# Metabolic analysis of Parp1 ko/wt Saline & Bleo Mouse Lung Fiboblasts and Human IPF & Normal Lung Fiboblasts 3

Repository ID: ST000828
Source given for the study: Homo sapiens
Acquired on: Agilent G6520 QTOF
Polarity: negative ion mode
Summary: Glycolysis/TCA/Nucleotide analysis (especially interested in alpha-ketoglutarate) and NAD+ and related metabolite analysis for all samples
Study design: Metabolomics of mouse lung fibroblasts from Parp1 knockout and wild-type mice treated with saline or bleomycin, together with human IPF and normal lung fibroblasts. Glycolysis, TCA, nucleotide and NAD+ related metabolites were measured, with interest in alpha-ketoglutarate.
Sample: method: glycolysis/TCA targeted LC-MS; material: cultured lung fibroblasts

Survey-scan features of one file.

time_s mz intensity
1203 984.014 1.3e3
1203 539.905 9.1e2
1203 424.975 7.9e2
1203 253.216 6.3e2
1203 325.020 5.8e2
1204 499.952 1.3e3
1204 194.905 7.9e2
1204 501.944 7.9e2
1204 156.941 6.3e2
1205 441.122 1.0e3
1205 521.935 8.7e2
1205 299.005 7.4e2
1206 478.993 1.2e3
1206 487.285 1.2e3
1206 346.056 9.6e2
1206 193.051 8.3e2
1206 121.030 6.7e2
1207 440.034 9.8e2
1207 284.266 8.6e2
1207 170.908 7.4e2
1209 330.912 8.4e2
1209 92.927 6.2e2
1210 192.903 9.9e2
1210 176.046 8.3e2
1211 108.901 8.3e2
1211 336.900 6.3e2
1211 174.988 6.0e2
1211 693.973 5.7e2
1212 270.929 9.4e2
1212 489.280 6.8e2
1213 192.900 9.1e2
1213 235.177 7.2e2
1214 270.935 9.5e2
1214 281.250 6.9e2
1214 208.070 6.2e2
1215 116.970 1.3e3
1215 114.925 7.3e2
1216 241.217 1.1e3
1216 152.937 1.0e3
1216 176.840 7.7e2
1216 305.025 7.6e2
1216 306.856 7.1e2
1217 248.043 7.2e2
1218 233.925 8.3e2
1219 192.956 1.2e3
1219 288.908 1.2e3
1219 156.943 6.1e2
1220 174.827 8.4e2
1221 248.883 9.3e2
1221 1007.995 7.9e2
1221 130.086 7.8e2
1221 229.013 6.4e2
1222 227.202 7.1e2
1223 342.046 8.6e2
1223 581.953 8.1e2
1223 234.924 6.5e2
1223 292.890 6.1e2
1224 192.957 1.2e3
1224 197.043 9.8e2
1225 241.213 7.8e2
1225 170.906 6.8e2
1226 489.279 6.0e2
1227 176.042 7.8e2
1227 192.900 7.5e2
1228 223.020 6.4e2
1229 248.879 9.8e2
1230 406.952 8.4e2
1230 431.949 7.4e2
1231 380.012 1.0e3
1231 270.932 9.2e2
1233 155.947 6.3e2
1234 978.975 8.0e2
1234 115.075 7.9e2
1234 96.968 7.4e2
1234 209.934 7.1e2
1234 172.061 6.9e2
1234 230.914 6.3e2
1234 360.018 5.9e2
1235 340.992 1.5e3
1235 233.923 1.0e3
1235 339.153 8.6e2
1235 121.031 8.1e2
1235 698.015 5.9e2
1236 216.050 8.7e2
1236 96.971 7.9e2
1236 235.179 7.4e2
1237 342.041 1.2e3
1237 452.871 1.1e3
1237 259.021 9.9e2
1237 281.250 8.0e2
1237 194.942 5.9e2
1238 434.901 1.1e3
1238 194.904 8.5e2
1238 229.010 6.7e2
1238 359.018 6.6e2
1239 398.953 7.2e2
1239 208.072 6.0e2
1240 241.011 1.5e3
1240 241.216 9.4e2
1240 116.070 5.7e2
1242 129.091 6.7e2
1242 223.018 5.8e2
1243 882.023 7.0e2
1244 197.039 1.2e3
1244 299.005 7.2e2
1244 1034.990 5.8e2
1245 192.901 7.4e2
1245 143.109 6.2e2
1246 168.833 1.1e3
1246 176.984 7.8e2
1246 229.015 6.6e2
1247 312.907 7.3e2
1247 171.133 6.1e2
1248 984.008 1.4e3
1248 305.019 7.4e2
1249 234.920 1.1e3
1250 248.040 7.4e2
1250 909.063 6.1e2
1250 320.819 6.0e2
1252 134.891 1.3e3
1252 94.980 1.0e3
1252 463.991 6.9e2
1253 193.053 8.2e2
1253 581.959 6.1e2
1254 233.925 6.9e2
1254 515.944 6.4e2
1254 230.915 6.3e2
1254 235.178 5.8e2
1255 192.956 1.3e3
1255 234.922 8.3e2
1256 172.830 1.1e3
1256 170.908 6.9e2
1257 263.051 6.1e2
1257 292.892 5.9e2
1257 909.061 5.8e2
1258 581.952 6.9e2
1259 1063.020 8.2e2
1259 230.912 7.1e2
1259 115.073 6.3e2
1259 1008.001 6.1e2
1260 192.953 1.2e3
1260 306.852 7.5e2
1260 108.901 6.4e2
1260 176.985 6.2e2
1260 287.912 5.7e2
1261 270.883 7.2e2
1261 110.898 5.9e2
1261 170.906 5.8e2
1262 261.057 1.4e3
1262 152.938 7.8e2
1262 284.844 5.8e2
1263 285.099 1.1e3
1263 115.077 5.9e2
1264 121.033 8.7e2
1266 248.043 7.4e2
1267 288.908 1.6e3
1267 116.968 9.0e2
1267 174.987 9.0e2
1267 299.005 7.5e2
1267 92.928 5.9e2
1268 246.889 1.4e3
1268 156.944 7.4e2
1268 939.996 6.5e2
1268 782.024 6.3e2
1269 330.913 1.4e3
1269 208.070 5.8e2
1270 755.983 1.0e3
1270 209.935 6.7e2
1270 382.545 5.9e2
1271 371.534 1.3e3
1271 312.909 8.9e2
1271 171.099 6.3e2
1272 371.538 1.2e3
1272 305.021 6.5e2
1272 299.002 6.5e2
1272 142.021 6.2e2
1272 152.935 5.7e2
1273 744.079 1.1e3
1273 197.039 1.1e3
1273 325.017 8.0e2
1273 1034.980 6.0e2
1275 274.053 8.2e2
1275 364.889 7.3e2
1276 274.050 8.0e2
1276 270.882 7.6e2
1277 176.044 1.0e3
1277 114.924 6.5e2
1277 112.896 6.3e2
1277 171.102 5.9e2
1277 253.216 5.8e2
1277 782.031 5.8e2
1279 235.178 7.1e2
1280 116.966 9.4e2
1280 292.889 7.4e2
1280 121.028 5.9e2
1281 248.883 8.1e2
1281 116.971 7.6e2
1282 503.956 1.0e3
1283 827.984 1.2e3
1283 223.019 7.1e2
